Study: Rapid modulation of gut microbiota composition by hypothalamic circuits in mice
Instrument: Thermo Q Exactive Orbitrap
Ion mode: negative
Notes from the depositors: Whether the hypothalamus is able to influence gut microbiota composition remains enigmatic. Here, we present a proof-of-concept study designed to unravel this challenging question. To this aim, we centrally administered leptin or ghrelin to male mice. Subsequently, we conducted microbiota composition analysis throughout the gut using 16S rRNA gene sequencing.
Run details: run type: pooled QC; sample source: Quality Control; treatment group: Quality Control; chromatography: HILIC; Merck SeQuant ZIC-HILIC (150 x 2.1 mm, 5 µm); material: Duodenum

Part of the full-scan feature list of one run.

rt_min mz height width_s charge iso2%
30.64 146.973 5.7e4 52 - -
30.64 133.997 3.4e4 94 - -
30.64 132.985 2.3e4 39 - -
30.64 91.022 1.9e4 62 - -
30.70 182.998 3.5e5 45 - -
30.70 61.990 6.6e4 23 - -
30.70 219.015 2.5e4 101 - -
30.70 82.030 1.7e4 26 - -
30.75 66.010 4.1e5 62 - -
30.75 187.027 3.0e4 45 - -
30.75 195.977 2.7e4 42 - -
30.75 183.020 2.3e4 55 - -
30.75 156.032 2.3e4 81 - -
30.75 119.987 2.2e4 52 - -
30.75 180.924 2.2e4 20 - -
30.81 148.053 1.5e4 16 - -
30.86 182.969 3.3e4 23 - -
30.86 182.959 2.9e4 39 - -
30.86 193.979 2.3e4 49 - -
30.86 200.032 2.3e4 65 - -
30.86 122.037 2.3e4 36 - -
30.86 148.030 1.7e4 29 - -
30.91 135.922 5.1e5 248 - -
30.91 182.923 7.6e4 181 - -
30.91 210.843 3.0e4 168 - -
30.91 245.895 2.5e4 29 - -
30.91 174.965 2.4e4 45 - -
30.91 215.033 2.3e4 45 - -
30.91 90.988 2.3e4 19 - -
30.91 205.840 2.2e4 16 - -
30.91 162.914 2.2e4 23 - -
30.91 154.929 1.8e4 16 - -
30.97 229.013 5.1e4 152 - -
30.97 297.985 2.6e4 45 - -
30.97 289.067 2.3e4 65 - -
30.97 152.011 2.1e4 36 - -
30.97 198.935 1.9e4 26 - -
30.97 166.055 1.9e4 19 - -
31.02 91.028 1.6e5 42 - -
31.02 137.000 6.5e4 29 - -
31.02 157.052 2.9e4 29 - -
31.02 145.017 2.3e4 39 - -
31.02 194.083 2.2e4 23 - -
31.07 90.982 4.9e4 29 - -
31.07 185.896 2.9e4 114 - -
31.07 173.057 2.1e4 45 - -
31.07 167.996 1.9e4 23 - -
31.13 183.005 1.1e5 16 - -
31.13 200.932 3.4e4 97 - -
31.13 209.068 2.6e4 52 - -
31.13 338.813 1.7e4 36 - -
31.13 146.919 1.6e4 29 - -
31.18 140.011 7.0e4 19 - -
31.18 146.973 5.9e4 45 - -
31.18 74.940 3.3e4 136 - -
31.18 141.032 2.8e4 68 - -
31.18 142.016 2.6e4 32 - -
31.18 229.938 2.3e4 26 - -
31.24 182.983 4.1e5 29 - -
31.24 90.981 1.3e5 39 - -
31.24 193.088 2.7e4 55 - -
31.29 187.062 2.7e4 94 - -
31.34 72.943 1.0e5 42 - -
31.34 183.011 3.0e4 55 - -
31.34 134.051 2.3e4 19 - -
31.40 182.973 5.6e4 42 - -
31.40 197.044 3.2e4 52 - -
31.40 146.029 3.0e4 78 - -
31.40 236.005 2.6e4 42 - -
31.40 224.042 2.2e4 29 - -
31.45 225.954 2.6e4 39 - -
31.45 81.979 1.7e4 36 - -
31.45 132.948 1.5e4 23 - -
31.51 189.863 3.3e4 33 - -
31.51 247.989 2.8e4 58 - -
31.51 94.017 2.5e4 20 - -
31.56 313.098 2.7e4 156 - -
31.56 170.979 2.1e4 20 - -
31.61 109.017 2.6e4 58 - -
31.61 348.869 2.4e4 29 - -
31.61 374.880 2.2e4 16 - -
31.61 176.844 1.6e4 16 - -
31.67 137.000 6.7e4 65 - -
31.67 146.962 6.4e4 39 - -
31.67 137.906 2.7e4 49 - -
31.67 280.854 2.6e4 33 - -
31.67 401.899 2.3e4 39 - -
31.67 297.985 2.3e4 55 - -
31.67 112.955 2.3e4 26 - -
31.67 128.931 2.3e4 33 - -
31.67 161.915 2.1e4 32 - -
31.67 263.891 2.0e4 46 - -
31.72 183.005 1.6e5 65 - -
31.72 340.203 4.8e4 68 - -
31.72 145.016 4.1e4 39 - -
31.72 228.975 3.9e4 29 - -
31.72 128.039 2.8e4 20 - -
31.72 133.997 2.0e4 26 - -
31.78 363.835 3.6e4 13 - -
31.78 180.925 3.3e4 65 - -
